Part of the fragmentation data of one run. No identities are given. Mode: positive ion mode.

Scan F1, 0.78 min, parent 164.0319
146.0714 1000, 100.0758 95

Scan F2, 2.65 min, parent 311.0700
311.0741 1000, 149.0215 281, 185.0423 207, 251.0813 36, 78.0680 30

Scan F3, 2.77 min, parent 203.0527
203.0525 1000, 162.0072 130, 84.9601 128, 158.0818 60, 86.0967 45, 143.9971 37, 147.8284 36, 120.8362 34

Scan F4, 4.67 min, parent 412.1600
412.1580 1000, 322.1267 274, 250.1051 137, 376.1359 28, 302.1892 19, 214.9407 18, 240.8428 17, 363.1192 17, 354.0570 16, 241.1108 16

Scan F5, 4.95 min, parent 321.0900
321.0853 1000, 98.9754 976, 244.1181 662, 116.9860 627, 215.0592 382, 293.0914 376, 170.9970 376, 158.9969 366, 189.0070 303, 177.0073 247

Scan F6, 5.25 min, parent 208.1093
208.1084 1000, 84.9598 772, 143.9968 376, 125.9862 157, 102.9702 152, 120.9808 64, 162.0073 32, 140.0816 30, 138.0912 25, 190.0979 24

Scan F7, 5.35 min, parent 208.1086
84.9598 1000, 208.1083 717, 143.9968 438, 125.9862 190, 102.9703 185, 120.9808 74, 162.0074 40, 149.0600 36, 190.0983 21

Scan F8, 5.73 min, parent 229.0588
211.0866 1000, 229.0590 646, 183.1131 269, 182.0834 243

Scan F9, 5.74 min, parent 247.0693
229.0586 1000, 247.0695 261, 155.0897 35, 100.0396 29, 183.0849 28

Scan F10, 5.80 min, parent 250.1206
250.1203 1000, 204.1134 826, 218.0388 237, 232.0950 137, 218.0927 91, 134.0324 24, 101.0599 20, 190.0856 17

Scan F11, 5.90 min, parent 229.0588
229.0592 1000, 183.0918 802, 211.0871 95

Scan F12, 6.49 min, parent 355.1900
323.1713 1000, 277.1658 720, 355.1894 331, 211.1445 281, 309.1795 202, 164.0822 188, 212.1285 169, 319.1653 123, 314.0317 76, 194.1170 75

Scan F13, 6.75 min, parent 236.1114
159.0654 1000, 122.0601 60, 190.1228 21

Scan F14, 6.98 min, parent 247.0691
229.0584 1000, 247.0691 225, 120.0807 65, 153.9621 32, 78.9242 27

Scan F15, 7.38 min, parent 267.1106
267.1127 1000, 223.0868 367, 249.1029 141, 239.1391 134, 155.0814 100, 211.0867 96, 185.0713 95, 193.1339 53, 142.1229 51, 211.1436 26

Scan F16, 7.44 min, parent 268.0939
268.0942 1000, 105.0700 310, 250.1525 20, 249.2892 15

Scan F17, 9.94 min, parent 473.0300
347.0442 1000, 365.0551 310, 408.9900 147, 427.0006 131, 329.0327 114, 311.0225 39, 345.0292 39, 363.0391 30, 370.0615 27

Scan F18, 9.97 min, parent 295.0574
295.0572 1000, 222.0786 665, 235.0865 558, 249.1019 364, 277.0969 165, 90.9768 141, 262.0016 96

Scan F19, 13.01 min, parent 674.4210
185.0981 1000, 630.4304 174, 230.0961 142, 674.4207 120, 186.1061 114, 126.0246 88, 127.0325 67, 229.0882 57

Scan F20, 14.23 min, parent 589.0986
343.0815 1000, 328.0579 521, 247.0240 468, 300.0623 135, 175.0388 66, 285.0416 59, 548.0291 36, 328.0220 31, 549.7329 21, 249.1783 20

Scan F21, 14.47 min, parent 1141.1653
571.0878 1000, 556.0643 352, 485.0505 150, 541.0403 103, 511.0661 89, 528.0698 59, 496.0425 59, 513.0447 49, 516.0696 47, 525.0453 41

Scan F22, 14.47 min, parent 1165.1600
594.0728 1000, 593.0697 864, 595.0754 630

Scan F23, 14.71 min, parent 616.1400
571.0871 1000, 556.0631 361, 485.0487 144, 541.0361 120, 528.0668 65, 142.8177 29

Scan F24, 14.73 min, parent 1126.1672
571.0897 1000, 539.0605 876, 556.0628 308, 511.0654 114, 483.0708 107, 889.6555 74, 367.2905 67, 359.6946 59, 300.2409 59, 129.8835 57

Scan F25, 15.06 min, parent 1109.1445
569.0712 1000, 554.0496 933, 539.0654 517, 91.9087 82, 511.0634 82, 496.9585 52, 354.9815 50, 188.9855 49, 369.9099 48, 128.9319 46

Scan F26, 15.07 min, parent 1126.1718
539.0618 1000, 511.0659 206, 571.0843 172, 483.0723 72, 465.0597 70, 455.0755 58, 854.6240 45, 217.9719 40, 163.9873 39

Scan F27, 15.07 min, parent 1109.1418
554.0470 1000, 569.0725 823, 539.0638 591, 744.0474 81, 1073.8149 76, 511.0642 74, 384.4648 69, 788.1366 61, 584.6836 60, 525.7352 59

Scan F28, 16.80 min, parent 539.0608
539.0601 1000, 511.0659 458, 483.0696 361, 465.0633 305, 455.0763 231, 493.0531 227, 427.0813 87, 355.3357 35

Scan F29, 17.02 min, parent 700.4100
503.3194 1000, 405.3522 670, 281.2250 119, 423.3611 111, 215.1798 108, 161.1325 49, 119.0856 49, 95.0855 46, 109.1013 40, 285.2578 34

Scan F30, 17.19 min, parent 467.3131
467.3118 1000, 175.1228 123, 237.8272 20, 222.2747 16

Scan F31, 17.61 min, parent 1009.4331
467.3137 1000, 294.0502 662, 565.1094 342, 95.9905 36, 427.1212 36, 578.7900 34, 636.6804 34, 114.1251 31, 224.7523 30, 162.1543 29

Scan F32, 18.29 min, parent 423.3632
423.3660 1000, 297.2210 582, 405.3525 413, 95.0857 280, 109.1014 258, 157.1014 245, 185.1328 232, 145.1015 201, 123.1169 198, 171.1168 193

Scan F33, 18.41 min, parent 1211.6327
519.3466 1000, 441.3126 524, 539.2773 444, 459.3231 279, 419.3314 199, 501.3341 94, 437.3410 83, 537.3521 71, 1059.0464 64, 401.3228 54

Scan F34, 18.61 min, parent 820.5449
637.4811 1000, 146.9822 462, 761.4777 433, 86.0966 423, 820.5433 248, 142.9388 80, 639.2936 66, 395.7261 42, 172.8996 41, 334.3724 41

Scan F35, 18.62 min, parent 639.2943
142.9387 1000, 639.2935 261, 181.0262 177, 369.1835 160, 519.3409 50, 524.6865 47, 268.2242 34, 418.4391 33, 80.0298 33, 83.0490 27

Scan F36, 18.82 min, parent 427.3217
427.3241 1000, 159.1170 972, 409.3109 882, 83.0859 511, 177.1277 470, 107.0856 458, 81.0702 453, 391.3003 440, 145.1015 417, 95.0856 313

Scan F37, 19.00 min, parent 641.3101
142.9386 1000, 641.3095 262, 521.3596 142

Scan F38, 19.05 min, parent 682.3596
142.9386 1000, 641.3090 481, 637.3057 138, 581.2407 123, 521.3599 107, 525.1790 77, 337.0228 70

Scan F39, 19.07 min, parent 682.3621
142.9385 1000, 641.3092 496, 581.2408 331, 637.3052 256, 525.1803 153, 337.0231 121, 521.3562 92, 393.0862 66, 469.1157 26

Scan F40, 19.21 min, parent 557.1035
557.1061 1000, 539.0986 653, 525.0815 646, 526.0922 413, 496.0791 402, 285.0758 304, 358.0680 235, 91.0575 198, 510.0597 156, 513.1177 154

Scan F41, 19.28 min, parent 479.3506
479.3504 1000, 184.0733 102, 438.3029 23, 233.7672 15, 355.2250 15, 422.9108 15, 267.9632 13, 351.9218 13, 405.2432 13, 305.2467 12

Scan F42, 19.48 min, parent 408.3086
250.1779 1000, 81.0188 970, 94.0265 438, 236.1625 308, 164.1049 220, 178.1204 214, 150.0892 174, 206.1518 173, 192.1360 163, 266.1727 142

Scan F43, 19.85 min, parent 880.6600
452.3216 1000, 451.3182 992, 577.5106 153, 576.5071 53, 81.0701 41, 95.0855 40, 575.5039 33, 220.0366 28, 109.1011 22

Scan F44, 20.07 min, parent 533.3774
533.3746 1000, 195.0990 126, 277.1776 125, 251.1248 37, 155.1199 17, 75.0642 15

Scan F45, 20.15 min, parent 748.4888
167.9800 1000, 185.9905 407, 427.2234 397, 449.2059 310, 124.9375 305, 492.2459 302, 415.2226 250, 301.2108 131, 437.2043 116, 496.3263 105

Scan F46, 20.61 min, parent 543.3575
543.3575 1000, 134.9818 837, 272.0680 212, 449.3763 96

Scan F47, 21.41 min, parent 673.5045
673.5043 1000, 335.2197 252, 613.4804 166, 81.0699 44, 221.8790 44, 238.2944 41, 533.3853 40

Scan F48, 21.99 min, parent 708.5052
495.2659 1000, 607.3914 628, 551.3276 559, 439.2036 519, 663.4540 436, 383.1410 314, 327.0784 96, 393.3168 63

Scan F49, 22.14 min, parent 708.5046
495.2662 1000, 607.3915 588, 551.3289 558, 439.2039 505, 663.4539 328, 383.1406 294, 378.3229 129, 327.0773 109, 379.3297 101, 377.3200 53

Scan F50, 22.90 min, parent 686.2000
361.0267 1000, 91.0574 990, 359.0289 737, 431.0872 603, 239.0952 515, 167.0554 465, 360.0292 444, 225.0433 415, 357.0680 281, 355.0697 265

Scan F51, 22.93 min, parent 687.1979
91.0574 1000, 361.0255 596, 360.0292 511, 362.0274 378, 167.0551 318, 359.0290 305, 431.0863 302, 432.0875 258, 239.0954 234, 225.0436 231

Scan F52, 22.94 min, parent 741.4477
741.4438 1000, 461.2033 684, 124.9374 395, 142.9486 215, 594.9384 55, 410.0073 53, 152.1568 47, 328.6926 47, 256.7366 45, 584.0692 45

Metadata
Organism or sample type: Fusarium culmorum
MS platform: Q-Exactive
Preparation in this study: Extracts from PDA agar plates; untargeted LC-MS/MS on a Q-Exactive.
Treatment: monoculture
Medium: PDA agar
Title: Fusarium - Serratia Interaction
Accession: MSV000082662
